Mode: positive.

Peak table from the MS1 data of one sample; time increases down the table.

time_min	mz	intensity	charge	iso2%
2.94	135.108	3.5e1	-	-
2.94	112.017	1.1e1	-	-
2.94	130.011	1.0e1	-	-
2.94	169.975	9.1e0	-	-
2.95	229.158	2.2e1	-	-
2.95	116.073	9.1e0	-	-
2.95	113.015	3.0e0	-	-
2.97	143.960	1.0e1	-	-
2.99	139.027	6.1e0	-	-
2.99	165.981	4.1e0	-	-
2.99	485.238	3.0e0	-	-
3.00	419.228	3.0e0	-	-
3.00	195.933	3.0e0	-	-
3.01	186.960	3.9e1	-	-
3.01	117.935	5.1e0	-	-
3.02	111.988	1.5e1	-	-
3.02	494.283	3.0e0	-	-
3.03	111.020	2.9e1	-	-
3.04	373.254	1.5e1	-	-
3.04	502.133	2.4e1	-	-
3.04	100.512	1.0e1	-	-
3.06	206.046	2.1e1	-	-
3.06	153.962	3.0e0	-	-
3.08	886.223	4.1e0	-	-
3.10	186.960	3.0e1	-	-
3.10	112.963	1.0e1	-	-
3.13	157.084	2.6e1	-	-
3.15	887.226	1.2e1	-	-
3.15	701.144	3.2e1	-	-
3.16	141.965	4.5e1	-	-
3.16	115.967	1.1e1	-	-
3.16	139.991	5.1e0	-	-
3.17	158.005	1.5e1	-	-
3.20	110.020	1.2e1	-	-
3.20	159.967	1.1e1	-	-
3.20	114.973	1.0e1	-	-
3.20	530.094	8.9e0	-	-
3.21	143.967	7.1e0	-	-
3.21	594.222	2.5e1	-	-
3.21	112.959	8.1e0	-	-
3.22	207.068	3.4e1	-	-
3.22	111.986	1.9e1	-	-
3.22	112.017	1.1e1	-	-
3.23	186.962	3.7e1	-	-
3.23	419.226	7.1e0	-	-
3.24	158.008	1.6e1	-	-
3.25	115.079	1.5e1	-	-
3.26	169.984	9.1e0	-	-
3.26	130.011	8.1e0	-	-
3.26	177.054	6.1e0	-	-
3.26	467.200	6.1e0	-	-
3.27	112.964	1.2e1	-	-
3.27	597.143	8.1e0	-	-
3.28	186.958	3.5e1	-	-
3.29	494.182	4.6e1	-	-
3.31	159.965	1.4e1	-	-
3.31	114.970	9.1e0	-	-
3.32	141.962	4.0e1	-	-
3.32	222.125	1.1e1	-	-
3.32	383.103	2.3e1	-	-
3.32	154.994	1.5e1	-	-
3.34	156.973	1.4e1	-	-
3.34	727.217	1.4e1	-	-
3.34	102.014	5.8e0	-	-
3.37	730.173	3.0e1	-	-
3.37	111.985	1.3e1	-	-
3.37	115.964	1.2e1	-	-
3.37	100.511	8.1e0	-	-
3.37	126.971	4.1e0	-	-
3.37	461.220	5.1e0	-	-
3.38	190.052	1.2e1	-	-
3.40	552.267	3.1e1	-	-
3.40	143.964	7.1e0	-	-
3.42	145.933	1.5e1	-	-
3.42	202.952	6.1e0	-	-
3.42	186.963	4.1e1	-	-
3.42	159.968	1.5e1	-	-
3.43	114.974	1.0e1	-	-
3.45	111.982	1.6e1	-	-
3.45	112.965	9.0e0	-	-
3.47	316.222	3.2e1	-	-
3.47	115.968	1.6e1	-	-
3.47	169.980	1.5e1	-	-
3.48	128.955	4.5e1	-	-
3.48	141.964	3.9e1	-	-
3.48	179.076	5.1e0	-	-
3.48	377.186	1.0e1	-	-
3.50	186.959	4.0e1	-	-
3.51	102.031	6.1e0	-	-
3.52	186.963	4.5e1	-	-
3.52	259.107	1.8e1	-	-
3.55	117.093	3.4e1	-	-
3.55	163.101	3.2e1	-	-
3.55	233.990	3.0e1	-	-
3.55	594.804	2.6e1	-	-
3.55	110.020	1.5e1	-	-
3.55	177.046	4.4e0	-	-
3.56	139.033	6.1e0	-	-
3.57	280.161	1.4e1	-	-
3.59	695.089	2.1e1	-	-
3.59	112.017	1.5e1	-	-
3.59	565.150	1.0e1	-	-
3.59	544.030	9.4e0	-	-
3.60	1741.462	2.8e1	-	-
3.60	585.000	1.9e1	-	-
3.60	691.064	8.3e0	-	-
3.61	597.158	2.8e1	-	-
3.62	436.177	4.4e1	-	-
3.62	169.980	1.1e1	-	-
3.62	619.108	1.0e1	-	-
3.63	501.129	1.5e1	-	-
3.63	746.982	5.1e0	-	-
3.64	699.166	6.1e0	-	-
3.64	130.158	1.2e1	-	-
3.65	112.960	8.9e0	-	-
3.66	141.962	4.6e1	-	-
3.66	449.110	3.9e1	-	-
3.67	467.125	4.2e1	-	-
3.70	147.047	2.3e1	-	-
3.70	100.509	1.2e1	-	-
3.70	169.977	1.0e1	-	-
3.71	263.147	2.1e1	-	-
3.71	159.970	8.1e0	-	-
3.72	154.993	1.8e1	-	-
3.74	171.995	1.1e1	-	-
3.74	139.991	6.1e0	-	-
3.74	111.517	4.1e0	-	-
3.76	114.973	1.3e1	-	-
3.77	110.020	1.1e1	-	-
3.79	407.194	1.0e1	-	-
3.79	684.076	9.1e0	-	-
3.80	1794.344	4.6e1	-	-
3.80	585.320	3.4e1	-	-
3.80	675.096	3.3e1	-	-
3.80	1739.455	2.7e1	-	-
3.80	1193.291	2.3e1	-	-
3.80	925.121	1.9e1	-	-
3.80	318.033	1.7e1	-	-
3.81	1184.252	1.8e1	-	-
3.81	923.626	8.1e0	-	-
3.82	1201.302	6.1e0	-	-
3.84	141.962	3.7e1	-	-
3.84	100.513	1.2e1	-	-
3.85	603.127	4.4e1	-	-
3.85	128.957	3.5e1	-	-
3.85	111.024	2.0e1	-	-
3.86	186.957	3.5e1	-	-
3.86	339.548	1.9e1	-	-
3.86	182.977	1.1e1	-	-
3.86	207.135	1.0e1	-	-
3.87	1199.233	4.2e1	-	-
3.87	564.159	3.2e1	-	-
3.87	1185.237	1.6e1	-	-
3.88	1183.239	4.1e1	-	-
3.88	587.138	3.7e1	-	-
3.88	593.119	3.1e1	-	-
3.88	111.985	1.7e1	-	-
3.92	544.026	9.1e0	-	-
3.92	141.095	5.1e0	-	-
3.92	627.165	2.8e1	-	-
3.92	662.077	2.4e1	-	-
3.93	545.039	3.0e1	-	-
3.93	663.079	1.9e1	-	-
3.94	349.149	1.0e1	-	-
3.95	145.936	1.1e1	-	-
3.95	263.153	9.1e0	-	-
3.95	102.012	7.1e0	-	-
3.96	757.210	4.6e1	-	-
3.96	158.005	1.4e1	-	-
3.96	179.075	1.2e1	-	-
3.97	729.214	2.3e1	-	-
3.97	143.962	1.2e1	-	-
3.97	100.509	8.1e0	-	-
3.97	325.144	2.3e1	-	-
3.97	159.967	1.6e1	-	-
3.97	365.137	1.5e1	-	-
3.98	175.154	2.5e1	-	-
3.98	355.075	1.4e1	-	-
3.99	128.954	4.3e1	-	-
3.99	111.021	3.9e1	-	-
3.99	186.959	3.9e1	-	-
3.99	115.966	1.2e1	-	-
3.99	111.523	4.1e0	-	-
4.01	406.201	1.6e1	1	-
4.01	114.976	1.2e1	-	-
4.01	117.935	1.0e1	-	-
4.01	409.191	9.1e0	-	-
4.03	127.075	2.3e1	-	-
4.03	110.021	8.1e0	-	-
4.03	155.074	2.2e1	-	-
4.05	593.623	2.2e1	-	-
4.06	593.610	2.1e1	-	-
4.06	574.848	4.1e0	-	-
4.07	1151.289	4.3e1	-	-
4.07	603.124	2.8e1	-	-
4.07	457.109	7.1e0	-	-
4.08	478.563	3.1e1	-	-
4.08	111.981	9.1e0	-	-
4.08	728.211	3.6e1	-	-
4.09	581.158	4.6e1	-	-
4.09	451.020	2.8e1	-	-
4.10	481.995	2.1e1	-	-
4.10	553.240	8.1e0	-	-
4.11	613.151	2.3e1	-	-
4.11	595.168	2.0e1	-	-
4.13	431.101	3.9e1	-	-
4.13	446.260	9.1e0	-	-
4.14	773.195	3.2e1	-	-
4.14	171.992	1.2e1	-	-
4.14	145.927	8.1e0	-	-
4.14	102.011	4.8e0	-	-
4.14	603.115	3.7e1	-	-
4.14	691.661	1.7e1	-	-
4.15	1693.477	4.0e1	1	-
4.15	445.117	1.5e1	-	-
4.16	591.606	3.6e1	-	-
4.16	956.123	2.9e1	-	-
4.16	660.094	1.5e1	-	-
4.16	111.988	1.3e1	-	-
4.16	331.055	1.1e1	-	-
4.16	461.261	9.1e0	-	-
4.17	587.141	4.5e1	-	-
4.17	593.128	4.4e1	-	-
4.17	665.081	3.3e1	-	-
4.17	568.519	3.0e1	-	-
4.17	568.005	2.8e1	-	-
4.19	154.987	1.7e1	-	-
4.19	366.023	8.8e0	-	-
4.19	186.962	3.3e1	-	-
4.19	158.000	1.2e1	-	-
4.19	332.057	6.1e0	-	-
4.21	611.164	4.1e1	-	-
4.21	141.965	3.8e1	-	-
4.23	757.223	3.1e1	-	-
4.23	758.241	1.6e1	-	-
4.23	112.018	1.5e1	-	-
4.23	110.023	1.3e1	-	-
4.26	171.995	1.1e1	-	-
4.27	633.127	2.8e1	-	-
4.27	449.104	2.6e1	-	-
4.27	158.005	1.6e1	-	-
4.27	531.045	9.1e0	-	-
4.28	533.179	3.4e1	-	-
4.28	325.044	3.0e1	-	-
4.28	261.059	1.5e1	-	-
4.29	529.048	3.0e1	-	-
4.30	636.250	4.0e1	-	-
4.30	757.238	8.1e0	-	-
4.30	569.171	4.1e0	-	-
4.30	110.018	1.4e1	-	-
4.31	186.964	3.4e1	-	-
4.31	115.966	1.2e1	-	-
4.32	141.961	3.9e1	-	-
4.33	186.959	4.1e1	-	-
4.33	279.176	3.7e1	-	-
4.33	613.164	8.1e0	-	-
4.35	359.235	1.1e1	-	-
4.36	169.978	1.6e1	-	-
4.36	156.966	1.3e1	-	-
4.36	141.964	3.6e1	-	-
4.36	741.201	3.5e1	-	-
4.36	112.960	1.4e1	-	-
4.36	302.214	1.3e1	-	-
4.37	105.035	3.7e1	-	-
4.37	608.950	1.9e1	-	-
4.37	117.939	6.1e0	-	-
4.38	518.217	4.1e1	-	-
4.38	472.039	3.3e1	-	-
4.38	427.034	2.0e1	-	-
4.38	158.003	1.7e1	-	-
4.38	578.155	1.0e1	-	-
4.39	197.082	4.6e1	-	-
4.39	520.334	2.9e1	-	-
4.39	1513.385	2.4e1	-	-
4.40	664.072	3.4e1	-	-
4.40	761.221	2.9e1	-	-
4.40	839.145	1.1e1	-	-
4.41	421.070	3.0e1	-	-
4.41	809.188	2.5e1	-	-
4.41	792.867	1.2e1	-	-
4.41	631.161	7.1e0	-	-
4.42	680.111	3.6e1	-	-
4.42	373.250	3.4e1	-	-
4.43	623.144	1.3e1	-	-
4.43	302.207	1.3e1	-	-
4.45	804.432	2.5e1	-	-
4.45	581.162	2.0e1	-	-
4.46	570.134	9.9e0	-	-
4.47	580.181	2.3e1	-	-
4.47	100.514	1.1e1	-	-
4.48	611.177	3.7e1	-	-
4.48	235.184	1.8e1	-	-
4.49	736.759	3.2e1	-	-
4.49	111.983	1.6e1	-	-
4.50	158.006	1.7e1	-	-
4.50	110.020	1.5e1	-	-
4.50	114.969	9.3e0	-	-
4.50	759.207	6.1e0	-	-
4.51	611.166	3.4e1	-	-
4.52	514.912	2.1e1	-	-
4.52	102.008	5.1e0	-	-
4.52	341.135	4.1e0	-	-
4.52	577.155	3.3e1	-	-
4.53	141.962	4.1e1	-	-
4.53	186.961	3.6e1	-	-
4.53	332.223	3.0e1	-	-
4.53	777.095	1.4e1	-	-
4.53	580.170	1.0e1	-	-
4.53	241.878	7.1e0	-	-
4.54	111.988	1.8e1	-	-
4.55	155.979	3.0e0	-	-
4.56	112.016	1.7e1	-	-
4.56	565.373	1.4e1	-	-
4.57	609.192	3.5e1	-	-
4.57	171.994	1.4e1	-	-
4.58	632.344	1.0e1	-	-
4.58	143.953	9.7e0	-	-
4.59	316.223	2.3e1	-	-
4.59	156.972	1.1e1	-	-
4.60	223.995	4.1e0	-	-
4.61	169.982	1.6e1	-	-
4.61	176.974	6.1e0	-	-
4.63	163.134	4.2e1	-	-
4.63	114.971	1.1e1	-	-
4.63	356.232	3.2e1	-	-
4.64	233.085	2.8e1	-	-
4.66	468.235	3.5e1	-	-
4.66	137.063	3.2e1	-	-
4.66	112.961	8.1e0	-	-
4.67	609.182	3.6e1	-	-
4.67	789.200	2.9e1	-	-
4.67	235.175	7.7e0	-	-
4.67	566.161	6.1e0	-	-
4.68	540.247	4.3e1	-	-
4.69	576.119	1.2e1	-	-
4.70	561.157	1.7e1	-	-
4.70	515.144	1.0e1	-	-
4.70	139.999	6.1e0	-	-
4.71	154.986	1.6e1	-	-
4.73	184.983	1.1e1	-	-
4.74	625.198	2.1e1	-	-
4.74	565.154	1.9e1	-	-
4.74	177.055	7.1e0	-	-
4.74	907.279	2.8e1	-	-
4.74	699.053	1.1e1	-	-
4.74	129.122	8.1e0	-	-
4.76	172.001	1.4e1	-	-
4.76	112.960	9.1e0	-	-
4.76	199.989	6.1e0	-	-
4.77	145.931	1.0e1	-	-
4.78	698.733	8.1e0	-	-
4.78	111.964	4.1e0	-	-
4.79	126.962	7.1e0	-	-
4.80	112.019	2.1e1	-	-
4.80	154.999	1.3e1	-	-
4.80	100.507	1.1e1	-	-
4.82	112.014	2.1e1	-	-
4.82	169.978	1.6e1	-	-
4.82	757.212	7.5e0	-	-
4.83	758.363	2.9e1	-	-
4.83	158.002	1.8e1	-	-
4.84	1654.371	3.5e1	-	-
4.84	857.142	3.5e1	-	-
4.85	1601.413	4.0e1	-	-
4.85	147.047	3.8e1	-	-
4.85	827.679	3.7e1	1	-
4.85	429.079	2.6e1	1	-
4.85	814.171	1.7e1	-	-
4.85	1624.363	4.4e1	1	-
4.85	1294.362	3.3e1	-	-
4.85	679.090	2.7e1	-	-
4.85	209.155	1.8e1	-	-
4.85	650.091	8.9e0	-	-
4.86	799.679	2.0e1	-	-
4.87	809.173	3.3e1	-	-
4.87	414.069	2.0e1	-	-
4.87	649.097	2.0e1	-	-
4.88	797.668	4.4e1	-	-
4.88	793.199	4.1e1	-	-
4.88	413.572	2.3e1	-	-
4.89	648.080	3.5e1	-	-
4.90	143.958	1.2e1	-	-
4.91	708.112	3.0e1	-	-
4.91	607.171	1.8e1	-	-
4.91	626.277	1.7e1	-	-
4.91	114.969	1.0e1	-	-
4.92	301.074	4.3e1	-	-
4.93	624.281	2.4e1	-	-
4.93	339.070	9.1e0	-	-
4.94	795.137	1.3e1	-	-
4.95	207.065	3.8e1	-	-
4.95	517.165	2.3e1	-	-
4.95	110.019	2.2e1	-	-
4.96	154.996	1.6e1	-	-
4.96	567.180	4.5e1	-	-
4.97	145.932	8.1e0	-	-
4.98	495.136	1.7e1	-	-
4.99	102.016	9.1e0	-	-
5.03	209.155	2.2e1	-	-
5.03	642.824	1.4e1	-	-
